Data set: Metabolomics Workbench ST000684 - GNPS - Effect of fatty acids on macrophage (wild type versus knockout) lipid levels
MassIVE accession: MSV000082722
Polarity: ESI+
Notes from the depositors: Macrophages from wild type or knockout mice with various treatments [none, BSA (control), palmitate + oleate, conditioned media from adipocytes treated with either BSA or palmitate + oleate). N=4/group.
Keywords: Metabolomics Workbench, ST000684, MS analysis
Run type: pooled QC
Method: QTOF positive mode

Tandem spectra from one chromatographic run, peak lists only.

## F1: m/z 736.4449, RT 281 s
mass_to_charge: [736.4460, 676.4110, 623.3449, 623.3170, 622.3312, 621.3380, 621.3118, 116.1431, 116.1048, 116.0676]
intensity: [100, 1, 2, 2, 2, 2, 4, 51, 3, 2]

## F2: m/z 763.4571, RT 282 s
mass_to_charge: [763.4570, 722.2504, 703.3025, 643.2892, 621.3201, 143.1536, 143.1158]
intensity: [24, 3, 12, 4, 5, 100, 9]

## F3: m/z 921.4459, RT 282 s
mass_to_charge: [921.4448, 643.2926, 301.1417]
intensity: [56, 100, 14]

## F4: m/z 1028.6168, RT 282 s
mass_to_charge: [1028.6151, 638.3383, 621.3110, 565.2488, 509.1865]
intensity: [14, 41, 100, 7, 3]

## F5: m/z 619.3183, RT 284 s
mass_to_charge: [602.3741, 602.3622, 602.3426, 601.4930, 584.4741, 584.3678, 565.2483, 565.2197, 560.1809, 509.1802, 456.3310, 454.3507, 431.1332, 415.3507, 339.2513, 327.2539, 184.0749, 104.1104]
intensity: [15, 20, 20, 25, 45, 20, 54, 24, 29, 100, 22, 33, 36, 17, 38, 22, 28, 41]

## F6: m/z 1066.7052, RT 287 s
mass_to_charge: [1066.7035, 1049.6803, 644.3034, 643.2849, 621.3156, 446.3950, 445.3929, 429.3719, 428.3751, 205.1223, 179.1020, 165.0910]
intensity: [100, 33, 1, 1, 3, 3, 2, 27, 1, 1, 1, 16]

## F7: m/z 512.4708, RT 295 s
mass_to_charge: [512.4646, 495.4577, 495.4129, 495.3839, 494.3941, 477.4672, 477.4157, 463.4052, 463.3791, 453.3974, 445.3699, 441.4008, 381.3513, 327.2017, 177.1077, 133.0848, 89.0603, 85.0295]
intensity: [100, 2, 9, 9, 2, 2, 3, 5, 2, 2, 2, 2, 2, 26, 2, 6, 3, 3]

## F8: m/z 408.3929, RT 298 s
mass_to_charge: [391.3460, 391.2822, 357.7562, 279.1584, 261.1530, 195.1250, 167.0327, 149.0219, 113.1335, 71.0854]
intensity: [3, 76, 4, 10, 4, 3, 14, 100, 3, 3]

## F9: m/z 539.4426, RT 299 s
mass_to_charge: [539.4495, 522.4143, 495.3112, 481.2606, 461.4211, 253.0989, 252.1206, 235.0961, 234.1188, 234.1078, 217.0826, 208.1290, 206.1184, 191.1289, 191.1051, 189.0926, 163.1078, 149.0934]
intensity: [39, 100, 4, 4, 5, 5, 22, 7, 4, 4, 4, 7, 6, 3, 18, 6, 3, 12]

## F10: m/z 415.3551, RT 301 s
mass_to_charge: [415.3567, 398.3742, 397.2857, 370.3390, 366.3497, 364.7302, 359.3213, 359.3146, 357.2578, 355.7361, 341.3066, 205.1185, 201.1219, 191.1069, 177.0905, 151.0736, 119.0842, 85.0630]
intensity: [100, 21, 30, 9, 25, 6, 6, 10, 7, 7, 38, 10, 6, 16, 14, 51, 15, 8]

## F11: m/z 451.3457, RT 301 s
mass_to_charge: [434.3426, 434.3201, 433.4352, 433.4019, 419.3976, 416.3753, 416.3480, 415.3766, 391.3454, 173.1015, 150.0300, 149.0221, 102.1265, 72.0867, 60.0667, 59.0609]
intensity: [100, 44, 14, 47, 7, 28, 21, 28, 41, 14, 13, 19, 18, 6, 30, 83]

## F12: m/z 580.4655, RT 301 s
mass_to_charge: [563.5081, 563.4691, 545.4918, 545.3890, 544.4813, 527.4818, 413.3009, 302.1458, 301.1400, 281.2439, 133.0654, 104.1036, 59.0616]
intensity: [9, 8, 43, 4, 4, 17, 17, 99, 100, 3, 3, 5, 10]

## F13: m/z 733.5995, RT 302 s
mass_to_charge: [733.6004, 675.5460, 184.0724]
intensity: [17, 100, 26]

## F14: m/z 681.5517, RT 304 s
mass_to_charge: [681.5515, 664.4775, 622.4765, 621.3078, 620.4687, 565.2634, 565.2431, 509.1929, 498.4850, 492.4758, 474.4761, 474.4589, 468.4771, 453.1276, 335.1808, 184.0734, 59.0651]
intensity: [100, 1, 30, 11, 1, 1, 1, 2, 14, 2, 1, 1, 3, 1, 1, 1, 1]

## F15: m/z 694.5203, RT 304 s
mass_to_charge: [694.5192, 677.5119, 664.9653, 654.4248, 579.5353, 492.4776, 474.4683, 415.2762, 407.2563, 399.3511]
intensity: [87, 3, 4, 2, 100, 2, 7, 3, 2, 2]

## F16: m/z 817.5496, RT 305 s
mass_to_charge: [817.5499, 800.5211, 757.5222, 744.4619, 713.5047, 697.5417, 688.3950, 632.3345, 582.3572, 576.2687, 526.2931, 470.2263, 452.2199, 364.1876, 346.1726, 219.1734, 179.1041, 163.1103]
intensity: [100, 9, 2, 20, 2, 3, 46, 11, 3, 9, 6, 6, 2, 5, 2, 15, 4, 5]

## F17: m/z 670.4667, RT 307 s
mass_to_charge: [653.5145, 653.4545, 635.5069, 617.5068, 523.4339, 519.3707, 501.3573, 385.2958, 367.2800, 239.2359, 135.0771, 119.0852]
intensity: [3, 100, 3, 2, 2, 49, 16, 31, 3, 9, 4, 15]

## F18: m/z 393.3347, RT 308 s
mass_to_charge: [393.3312, 363.2575, 333.1439, 281.1599, 280.1621, 279.1606, 175.1311, 169.0394, 168.0362, 167.0348, 151.0282, 150.0257, 149.0231, 122.0322, 121.0272, 113.1312, 71.0891, 58.0768]
intensity: [25, 2, 3, 5, 13, 5, 2, 11, 20, 11, 56, 100, 100, 3, 3, 3, 6, 4]

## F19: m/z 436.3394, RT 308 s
mass_to_charge: [436.3444, 419.3776, 419.3194, 419.1680, 395.1114, 391.2869, 377.1309, 353.2145, 293.1713, 279.1736, 279.1429, 275.1602, 261.0399, 217.0549, 167.0361, 149.0249, 71.0901, 57.0726]
intensity: [100, 6, 39, 10, 9, 82, 36, 4, 3, 6, 6, 9, 8, 10, 7, 65, 4, 4]

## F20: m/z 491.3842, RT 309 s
mass_to_charge: [491.3870, 474.4224, 474.3370, 474.3104, 459.3950, 418.2684, 418.2389, 362.1833, 101.1194, 101.1085, 101.0729, 100.1159, 100.1105, 84.0789, 59.0624]
intensity: [100, 1, 2, 11, 4, 3, 4, 18, 4, 10, 2, 1, 4, 1, 29]

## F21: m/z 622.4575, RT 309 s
mass_to_charge: [622.4626, 605.4196, 605.3417, 605.3098, 566.2562, 510.2065, 510.1811, 509.1823, 493.1922, 471.3479, 455.3385, 453.1222, 336.1792, 335.1804, 280.1153, 279.1114, 241.0578, 119.0844]
intensity: [100, 59, 16, 53, 27, 7, 36, 12, 18, 6, 8, 13, 10, 7, 13, 8, 8, 25]

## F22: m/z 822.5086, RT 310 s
mass_to_charge: [822.5159, 805.5837, 804.5527, 804.5131, 763.4808, 740.5180, 724.5699, 724.5520, 724.5317, 723.5422, 639.5053, 639.4905, 604.3385, 540.4692, 496.3386, 385.2701, 339.2907, 184.0717]
intensity: [100, 6, 85, 11, 14, 8, 5, 10, 7, 10, 5, 4, 4, 4, 16, 5, 5, 40]

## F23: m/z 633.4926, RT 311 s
mass_to_charge: [633.5007, 616.5211, 616.4809, 616.1882, 615.4995, 590.4932, 575.3869, 571.1872, 555.1478, 492.4806, 474.4638, 264.2789, 236.2367]
intensity: [97, 3, 5, 5, 7, 3, 3, 3, 4, 100, 50, 6, 10]

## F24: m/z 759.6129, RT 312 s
mass_to_charge: [759.6151, 701.5616, 184.0726]
intensity: [18, 100, 25]

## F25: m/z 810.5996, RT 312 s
mass_to_charge: [810.5947, 793.5256, 792.5850, 792.5284, 752.5204, 725.5549, 725.5273, 724.5438, 723.5327, 666.4570, 541.4917, 184.0728]
intensity: [100, 2, 45, 1, 8, 3, 1, 2, 2, 1, 1, 15]

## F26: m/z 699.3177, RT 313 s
mass_to_charge: [699.3270, 682.4731, 664.5107, 640.5143, 640.4639, 639.1764, 601.5220, 579.5350, 516.5134, 476.2858, 421.3498, 420.2322, 301.1443, 249.8372, 237.1588, 227.1955, 222.9142, 184.0769]
intensity: [27, 26, 26, 25, 100, 93, 49, 24, 15, 15, 28, 14, 12, 11, 21, 25, 20, 85]

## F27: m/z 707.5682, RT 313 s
mass_to_charge: [707.5697, 648.4951, 524.5024, 518.4909, 500.4849, 494.4884]
intensity: [100, 26, 15, 1, 2, 2]

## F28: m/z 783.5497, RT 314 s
mass_to_charge: [783.5529, 766.5397, 731.5390, 725.5600, 725.5281, 724.4536, 723.5422, 706.4723, 666.4678, 664.4619, 540.4798, 500.4666, 487.3007, 413.2652, 393.3091, 260.1619, 219.1751, 184.0761]
intensity: [100, 4, 5, 11, 5, 9, 86, 8, 6, 29, 12, 4, 4, 8, 11, 7, 6, 7]

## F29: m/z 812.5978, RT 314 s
mass_to_charge: [812.5997, 795.5266, 795.4549, 794.5995, 794.5557, 754.5393, 754.4841, 623.4981, 184.0725]
intensity: [49, 3, 3, 19, 5, 100, 3, 3, 19]

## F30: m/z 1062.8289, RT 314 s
mass_to_charge: [1062.8260, 725.5511, 724.5610, 724.5448, 724.5279, 723.5339, 702.5585, 702.5406, 701.5621, 700.5592, 665.4646, 664.4813, 540.4675, 184.0723]
intensity: [39, 5, 8, 6, 5, 89, 12, 5, 100, 5, 9, 20, 6, 15]
